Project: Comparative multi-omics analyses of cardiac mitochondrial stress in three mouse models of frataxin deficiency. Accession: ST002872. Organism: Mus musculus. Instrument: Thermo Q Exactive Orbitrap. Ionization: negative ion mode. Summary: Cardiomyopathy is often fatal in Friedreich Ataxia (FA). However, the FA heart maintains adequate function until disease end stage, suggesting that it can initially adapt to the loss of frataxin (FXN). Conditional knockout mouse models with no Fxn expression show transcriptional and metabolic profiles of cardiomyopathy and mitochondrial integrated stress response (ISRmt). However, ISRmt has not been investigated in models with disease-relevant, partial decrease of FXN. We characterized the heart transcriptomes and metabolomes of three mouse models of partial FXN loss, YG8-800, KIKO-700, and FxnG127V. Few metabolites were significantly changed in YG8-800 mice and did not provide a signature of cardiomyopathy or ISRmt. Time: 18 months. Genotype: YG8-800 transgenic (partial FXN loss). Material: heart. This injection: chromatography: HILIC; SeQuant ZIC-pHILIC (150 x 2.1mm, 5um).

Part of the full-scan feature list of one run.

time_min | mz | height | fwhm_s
14.44 | 272.883 | 1.2e5 | 28
14.44 | 388.993 | 4.4e4 | 11
14.44 | 325.071 | 3.9e4 | 11
14.46 | 168.981 | 1.2e5 | 12
14.46 | 262.953 | 6.4e4 | 12
14.46 | 395.088 | 5.7e4 | 16
14.46 | 311.050 | 5.2e4 | 9
14.48 | 210.972 | 2.0e5 | 12
14.48 | 186.965 | 1.2e5 | 12
14.48 | 228.921 | 7.0e4 | 13
14.48 | 209.976 | 4.4e4 | 13
14.48 | 200.965 | 4.1e4 | 7
14.48 | 208.947 | 3.7e4 | 11
14.48 | 366.927 | 3.7e4 | 11
14.48 | 270.939 | 3.6e4 | 12
14.48 | 546.075 | 3.0e4 | 17
14.48 | 178.015 | 2.3e4 | 207
14.50 | 288.950 | 2.1e5 | 11
14.50 | 247.057 | 1.9e5 | 12
14.50 | 132.995 | 6.6e4 | 12
14.50 | 287.953 | 4.4e4 | 12
14.50 | 289.949 | 2.9e4 | 12
14.52 | 322.930 | 8.1e4 | 13
14.52 | 256.970 | 5.2e4 | 9
14.52 | 229.046 | 3.8e4 | 12
14.52 | 208.937 | 3.6e4 | 8
14.52 | 485.987 | 2.9e4 | 8
14.55 | 352.968 | 5.0e4 | 11
14.57 | 266.900 | 2.0e5 | 12
14.57 | 359.002 | 7.0e4 | 13
14.57 | 394.924 | 4.0e4 | 9
14.57 | 345.024 | 3.3e4 | 5
14.57 | 374.997 | 2.8e4 | 9
14.57 | 336.878 | 2.4e4 | 17
14.59 | 372.981 | 7.5e4 | 13
14.59 | 127.004 | 7.0e4 | 26
14.59 | 148.964 | 5.0e4 | 12
14.59 | 194.916 | 3.1e4 | 8
14.59 | 96.956 | 2.7e4 | 12
14.59 | 89.027 | 2.4e4 | 28
14.61 | 388.009 | 2.0e5 | 17
14.61 | 324.909 | 1.0e5 | 9
14.61 | 342.920 | 5.3e4 | 9
14.61 | 183.507 | 4.0e4 | 12
14.61 | 314.896 | 3.1e4 | 20
14.63 | 371.538 | 2.1e5 | 13
14.63 | 463.993 | 2.0e5 | 9
14.63 | 183.011 | 8.8e4 | 10
14.63 | 252.942 | 8.5e4 | 14
14.63 | 485.974 | 8.3e4 | 9
14.63 | 744.084 | 7.6e4 | 14
14.63 | 118.942 | 3.8e4 | 17
14.63 | 733.060 | 3.5e4 | 9
14.63 | 166.018 | 2.9e4 | 30
14.63 | 218.905 | 2.5e4 | 8
14.63 | 121.041 | 2.5e4 | 85
14.65 | 98.956 | 3.2e5 | 12
14.65 | 216.909 | 2.9e5 | 10
14.65 | 302.966 | 1.9e5 | 10
14.65 | 196.885 | 1.5e5 | 12
14.65 | 195.927 | 1.4e5 | 9
14.65 | 304.982 | 8.2e4 | 13
14.65 | 176.917 | 7.6e4 | 8
14.65 | 200.945 | 6.1e4 | 14
14.65 | 218.944 | 5.7e4 | 10
14.65 | 168.981 | 5.2e4 | 12
14.65 | 254.894 | 4.1e4 | 8
14.65 | 238.901 | 3.8e4 | 17
14.65 | 150.001 | 3.7e4 | 20
14.65 | 226.996 | 3.7e4 | 22
14.65 | 268.974 | 3.5e4 | 12
14.65 | 187.025 | 3.3e4 | 14
14.65 | 336.868 | 2.8e4 | 8
14.65 | 238.892 | 2.4e4 | 7
14.68 | 288.987 | 1.1e5 | 13
14.68 | 232.010 | 9.0e4 | 21
14.68 | 122.976 | 7.8e4 | 17
14.68 | 127.004 | 6.7e4 | 5
14.68 | 98.964 | 5.5e4 | 13
14.68 | 178.963 | 5.4e4 | 14
14.68 | 97.959 | 4.6e4 | 13
14.68 | 167.504 | 3.8e4 | 14
14.68 | 266.958 | 2.9e4 | 10
14.68 | 320.977 | 2.5e4 | 8
14.68 | 433.983 | 2.3e4 | 5
14.68 | 296.969 | 2.3e4 | 5
14.70 | 272.914 | 1.3e5 | 14
14.70 | 216.919 | 1.2e5 | 17
14.70 | 254.904 | 1.1e5 | 14
14.70 | 103.004 | 7.8e4 | 38
14.70 | 175.937 | 5.8e4 | 13
14.70 | 324.964 | 5.3e4 | 10
14.70 | 176.933 | 5.0e4 | 10
14.70 | 539.983 | 4.9e4 | 9
14.70 | 272.922 | 4.5e4 | 18
14.70 | 306.998 | 4.4e4 | 12
14.70 | 253.914 | 3.1e4 | 13
14.70 | 308.048 | 3.0e4 | 16
14.70 | 160.025 | 2.9e4 | 42
14.70 | 168.067 | 2.5e4 | 279
14.70 | 177.034 | 2.5e4 | 22
14.72 | 252.915 | 2.5e5 | 14
14.72 | 604.070 | 1.1e5 | 13
14.72 | 348.903 | 1.1e5 | 9
14.72 | 271.925 | 4.8e4 | 9
14.72 | 344.029 | 4.5e4 | 8
14.72 | 330.892 | 3.3e4 | 16
14.72 | 298.024 | 2.4e4 | 8
14.74 | 127.004 | 6.8e4 | 7
14.74 | 116.043 | 2.4e4 | 282
14.76 | 112.955 | 3.2e4 | 51
14.76 | 485.984 | 2.3e4 | 15
14.79 | 275.017 | 5.9e4 | 21
14.79 | 354.061 | 5.7e4 | 15
14.79 | 357.998 | 4.1e4 | 11
14.79 | 192.911 | 3.6e4 | 15
14.79 | 288.959 | 3.1e4 | 12
14.79 | 561.976 | 2.8e4 | 17
14.79 | 196.903 | 2.4e4 | 13
14.81 | 272.883 | 1.3e5 | 16
14.81 | 388.065 | 8.7e4 | 12
14.81 | 230.997 | 6.1e4 | 12
14.81 | 246.062 | 5.3e4 | 9
14.81 | 182.013 | 4.9e4 | 15
14.81 | 246.992 | 3.3e4 | 15
14.81 | 273.883 | 3.0e4 | 12
14.81 | 314.880 | 2.4e4 | 13
14.81 | 189.040 | 2.4e4 | 15
14.83 | 194.946 | 2.2e5 | 20
14.83 | 216.928 | 1.3e5 | 21
14.83 | 254.913 | 9.4e4 | 16
14.83 | 200.986 | 8.9e4 | 16
14.83 | 234.914 | 5.4e4 | 11
14.83 | 330.902 | 3.4e4 | 11
14.83 | 380.543 | 3.2e4 | 13
14.83 | 336.887 | 2.9e4 | 16
14.83 | 140.967 | 2.5e4 | 11
14.85 | 174.947 | 3.1e5 | 15
14.85 | 304.188 | 2.0e5 | 17
14.85 | 252.924 | 1.1e5 | 12
14.85 | 176.936 | 7.8e4 | 17
14.85 | 282.958 | 4.4e4 | 15
14.85 | 314.906 | 3.9e4 | 19
14.85 | 312.893 | 3.5e4 | 21
14.87 | 230.151 | 8.3e4 | 16
14.87 | 139.007 | 2.8e4 | 16
14.90 | 325.071 | 1.0e5 | 11
14.90 | 342.143 | 2.8e4 | 12
14.92 | 254.982 | 7.9e4 | 15
14.92 | 154.928 | 2.5e4 | 16
14.94 | 687.107 | 3.4e4 | 13
14.96 | 343.050 | 4.4e4 | 13
14.96 | 149.024 | 4.0e4 | 283
14.96 | 338.004 | 2.4e4 | 25
14.98 | 480.930 | 5.4e4 | 9
14.98 | 398.956 | 3.2e4 | 8
14.98 | 430.873 | 2.4e4 | 17
15.01 | 191.010 | 3.0e5 | 12
15.01 | 360.971 | 2.7e5 | 24
15.01 | 458.948 | 1.0e5 | 26
15.01 | 191.004 | 5.0e4 | 12
15.01 | 442.974 | 4.5e4 | 17
15.01 | 482.961 | 3.5e4 | 18
15.01 | 700.967 | 3.5e4 | 13
15.03 | 115.040 | 3.2e5 | 107
15.03 | 191.007 | 8.9e4 | 17
15.03 | 678.984 | 3.5e4 | 11
15.03 | 152.996 | 3.2e4 | 241
15.03 | 201.113 | 2.3e4 | 274
15.05 | 191.011 | 3.1e5 | 18
15.05 | 85.029 | 1.7e5 | 9
15.05 | 371.974 | 1.1e5 | 16
15.05 | 152.035 | 9.0e4 | 458
15.05 | 179.044 | 7.5e4 | 324
15.05 | 450.948 | 5.2e4 | 16
15.05 | 109.029 | 3.9e4 | 120
15.05 | 177.032 | 3.8e4 | 40
15.05 | 119.031 | 3.5e4 | 41
15.05 | 180.030 | 2.9e4 | 283
15.05 | 177.019 | 2.6e4 | 288
15.07 | 290.945 | 6.7e4 | 12
15.07 | 310.965 | 5.4e4 | 14
15.07 | 159.103 | 2.7e4 | 293
15.07 | 296.998 | 2.7e4 | 20
15.07 | 216.020 | 2.4e4 | 13
15.09 | 293.997 | 2.2e5 | 20
15.09 | 213.002 | 1.8e5 | 17
15.09 | 310.979 | 1.5e5 | 17
15.09 | 405.028 | 1.1e5 | 9
15.09 | 552.998 | 9.5e4 | 12
15.09 | 273.023 | 6.7e4 | 16
15.09 | 119.039 | 4.1e4 | 271
15.09 | 177.048 | 4.0e4 | 255
15.09 | 168.999 | 2.7e4 | 13
15.09 | 574.980 | 2.5e4 | 9
15.09 | 296.982 | 2.5e4 | 13
15.12 | 85.029 | 2.1e5 | 11
15.12 | 217.016 | 9.0e4 | 20
15.12 | 273.010 | 8.9e4 | 14
15.12 | 184.955 | 4.7e4 | 14
15.12 | 232.988 | 4.0e4 | 14
15.12 | 427.010 | 3.0e4 | 11
15.14 | 332.961 | 6.5e4 | 22
15.14 | 78.959 | 6.3e4 | 7
15.14 | 312.955 | 4.5e4 | 20
15.14 | 191.037 | 4.5e4 | 21
15.14 | 150.001 | 3.9e4 | 42
15.14 | 408.955 | 2.9e4 | 16
15.14 | 123.045 | 2.5e4 | 266
15.14 | 111.028 | 2.3e4 | 233
15.14 | 163.004 | 2.3e4 | 266
15.16 | 295.005 | 6.0e4 | 17
15.16 | 485.199 | 4.0e4 | 13
15.18 | 296.990 | 4.0e4 | 18
15.18 | 111.045 | 2.4e4 | 271
15.18 | 187.025 | 2.3e4 | 30
15.20 | 125.024 | 7.4e4 | 417
15.20 | 208.054 | 2.7e4 | 283
15.23 | 190.950 | 9.6e4 | 18
15.23 | 114.936 | 8.2e4 | 17
15.23 | 323.146 | 7.2e4 | 17
15.23 | 127.076 | 2.4e4 | 47
15.27 | 304.061 | 1.1e5 | 12
15.29 | 119.030 | 3.6e4 | 26
15.31 | 175.025 | 1.4e5 | 10
15.31 | 191.088 | 6.5e4 | 10
15.31 | 154.928 | 2.6e4 | 34
15.33 | 205.035 | 1.2e5 | 14
15.33 | 319.064 | 3.4e4 | 13
15.33 | 309.105 | 3.1e4 | 15
15.33 | 385.016 | 2.7e4 | 18
15.36 | 115.040 | 3.3e5 | 171
15.36 | 265.057 | 1.7e5 | 15
15.36 | 121.031 | 8.8e4 | 229
15.36 | 243.075 | 3.8e4 | 14
15.36 | 241.086 | 3.8e4 | 18
15.38 | 227.101 | 1.7e5 | 18
15.38 | 203.057 | 4.2e4 | 19
15.38 | 146.095 | 3.3e4 | 14
15.38 | 157.014 | 3.1e4 | 63
15.38 | 200.943 | 2.6e4 | 83
15.40 | 313.186 | 5.9e4 | 12
15.40 | 347.060 | 4.8e4 | 21
15.40 | 444.070 | 3.5e4 | 10
15.44 | 191.090 | 5.4e4 | 33
15.44 | 582.026 | 4.6e4 | 13
15.46 | 484.049 | 2.4e5 | 13
15.46 | 560.044 | 4.5e4 | 13
15.46 | 125.044 | 3.6e4 | 244
15.46 | 638.031 | 3.1e4 | 14
15.48 | 604.008 | 2.6e4 | 14
15.53 | 318.512 | 5.4e4 | 16
15.55 | 464.098 | 7.4e4 | 13
15.55 | 114.936 | 6.6e4 | 12
15.59 | 154.966 | 1.5e5 | 15
15.59 | 119.031 | 3.4e4 | 36
15.59 | 150.001 | 3.3e4 | 11
15.59 | 120.035 | 2.9e4 | 228
15.59 | 373.971 | 2.3e4 | 11
15.62 | 130.087 | 2.4e5 | 178
15.64 | 114.936 | 6.7e4 | 14
15.64 | 216.981 | 5.8e4 | 13
15.66 | 116.983 | 3.2e5 | 32
15.66 | 154.975 | 7.3e4 | 82
15.70 | 190.951 | 2.8e4 | 53
15.75 | 150.001 | 3.9e4 | 21
15.79 | 375.066 | 4.3e4 | 24
15.79 | 391.040 | 2.5e4 | 24
15.79 | 445.193 | 2.4e4 | 9
15.81 | 174.102 | 6.2e4 | 17
15.81 | 156.078 | 3.6e4 | 18
15.81 | 210.932 | 3.6e4 | 22
15.81 | 277.089 | 2.7e4 | 22
15.84 | 131.083 | 2.4e5 | 20
15.84 | 271.081 | 1.4e5 | 20
15.84 | 293.063 | 1.1e5 | 21
15.84 | 231.063 | 4.4e4 | 20
15.84 | 242.873 | 3.0e4 | 22
15.86 | 240.871 | 8.6e4 | 20
15.86 | 337.111 | 8.1e4 | 20
15.86 | 369.198 | 7.8e4 | 14
15.86 | 208.935 | 7.7e4 | 31
15.86 | 237.871 | 6.7e4 | 16
15.86 | 238.870 | 6.5e4 | 16
15.86 | 347.216 | 6.0e4 | 14
15.86 | 209.081 | 4.6e4 | 16
15.86 | 239.871 | 3.3e4 | 17
15.86 | 236.870 | 3.2e4 | 14
15.86 | 485.026 | 3.0e4 | 18
15.86 | 160.893 | 2.8e4 | 16
15.86 | 419.114 | 2.4e4 | 21
15.88 | 234.872 | 4.6e4 | 20
15.88 | 195.086 | 2.7e4 | 18
15.88 | 162.893 | 2.6e4 | 25
15.88 | 173.097 | 2.6e4 | 20
15.90 | 114.936 | 7.2e4 | 12
15.92 | 98.967 | 4.3e4 | 209
15.94 | 237.124 | 9.5e4 | 275
15.97 | 119.031 | 3.3e4 | 41
15.99 | 122.025 | 2.7e5 | 106
15.99 | 119.031 | 3.5e4 | 46
15.99 | 177.034 | 3.3e4 | 43
16.01 | 191.011 | 7.5e4 | 48
16.03 | 579.027 | 1.3e5 | 13
16.03 | 289.010 | 4.1e4 | 15
16.06 | 601.009 | 2.3e4 | 12
16.08 | 252.924 | 3.9e4 | 37
16.10 | 170.997 | 5.6e4 | 159
16.12 | 169.098 | 4.1e4 | 386
16.15 | 114.936 | 6.3e4 | 118
16.17 | 408.890 | 4.6e4 | 101
16.24 | 406.902 | 1.1e5 | 144
16.24 | 258.992 | 6.5e4 | 18
16.24 | 371.974 | 3.0e4 | 35
16.24 | 248.024 | 2.4e4 | 18
16.30 | 119.031 | 2.6e4 | 7
16.35 | 272.894 | 3.0e4 | 52
16.46 | 328.925 | 1.6e5 | 126
16.48 | 196.895 | 5.3e4 | 40
16.48 | 430.873 | 3.5e4 | 57
16.48 | 488.906 | 2.4e4 | 71
16.51 | 171.030 | 3.9e4 | 39
16.53 | 292.958 | 9.3e4 | 128
16.53 | 250.948 | 7.0e4 | 151
16.53 | 350.861 | 4.0e4 | 40
16.53 | 329.925 | 2.5e4 | 75
16.55 | 176.035 | 3.3e4 | 302
16.55 | 148.040 | 2.6e4 | 282
16.57 | 394.906 | 3.3e4 | 133
16.60 | 150.019 | 5.3e4 | 393
16.62 | 271.105 | 3.3e4 | 286
16.62 | 131.994 | 2.5e4 | 13
16.62 | 162.983 | 2.4e4 | 199
16.66 | 407.902 | 2.6e4 | 145
16.68 | 298.932 | 3.8e4 | 85
16.68 | 194.896 | 2.5e4 | 67
16.71 | 273.883 | 1.1e5 | 38
16.71 | 216.854 | 9.6e4 | 20
16.71 | 141.011 | 2.5e4 | 21
16.73 | 108.045 | 5.4e4 | 326
16.73 | 274.881 | 4.4e4 | 38
16.73 | 270.889 | 3.2e4 | 39
16.75 | 260.976 | 1.2e5 | 130
16.75 | 118.927 | 5.8e4 | 77
16.77 | 192.911 | 1.8e5 | 71
16.77 | 135.895 | 4.3e4 | 75
16.77 | 196.984 | 3.7e4 | 36
16.77 | 141.011 | 2.7e4 | 17
16.80 | 196.903 | 1.6e5 | 70
16.80 | 150.001 | 3.2e4 | 16
16.80 | 194.899 | 2.3e4 | 22
16.89 | 235.954 | 7.2e4 | 87
16.95 | 352.105 | 4.6e4 | 125
17.04 | 118.918 | 4.2e4 | 123
17.07 | 122.025 | 2.7e5 | 11
17.09 | 291.027 | 3.9e4 | 192
17.11 | 136.892 | 1.3e5 | 61
17.11 | 282.958 | 9.8e4 | 112
17.11 | 150.001 | 3.0e4 | 13
17.11 | 158.950 | 2.6e4 | 138
17.13 | 446.964 | 3.6e4 | 75
17.16 | 372.014 | 5.2e4 | 15
17.18 | 141.011 | 3.9e4 | 28
17.18 | 127.001 | 3.6e4 | 82
17.18 | 119.031 | 3.4e4 | 35
17.20 | 114.934 | 9.4e4 | 85
17.27 | 150.001 | 3.7e4 | 19
17.29 | 117.929 | 2.2e5 | 78
17.31 | 364.961 | 6.9e4 | 82
17.36 | 204.971 | 6.0e4 | 79
17.40 | 200.961 | 3.5e4 | 151
17.42 | 345.016 | 5.5e4 | 70
17.45 | 286.974 | 3.9e4 | 74
17.47 | 119.038 | 6.0e4 | 5
17.49 | 223.029 | 2.7e4 | 112
17.49 | 173.957 | 2.7e4 | 102
17.51 | 516.932 | 3.7e4 | 78
17.54 | 100.986 | 4.6e4 | 73
17.54 | 219.007 | 2.6e4 | 85
17.58 | 142.996 | 5.0e4 | 82
17.63 | 112.937 | 1.0e5 | 12
17.65 | 122.025 | 2.7e5 | 13
17.67 | 92.034 | 2.8e4 | 292
17.72 | 232.979 | 6.2e4 | 77
17.72 | 213.026 | 2.7e4 | 273
17.76 | 172.958 | 2.7e5 | 116
17.76 | 388.892 | 3.7e4 | 85
17.76 | 119.031 | 3.4e4 | 51
17.78 | 122.025 | 2.7e5 | 9
17.78 | 181.009 | 1.3e5 | 88
17.78 | 434.928 | 4.4e4 | 117
17.81 | 263.035 | 1.9e5 | 130
17.81 | 153.019 | 8.2e4 | 394
17.81 | 180.017 | 6.4e4 | 128
17.83 | 222.028 | 1.1e5 | 150
17.83 | 172.970 | 2.4e4 | 155
17.85 | 452.939 | 4.6e4 | 113
17.85 | 438.900 | 2.4e4 | 85
17.87 | 246.981 | 1.1e5 | 77
17.87 | 263.013 | 8.1e4 | 74
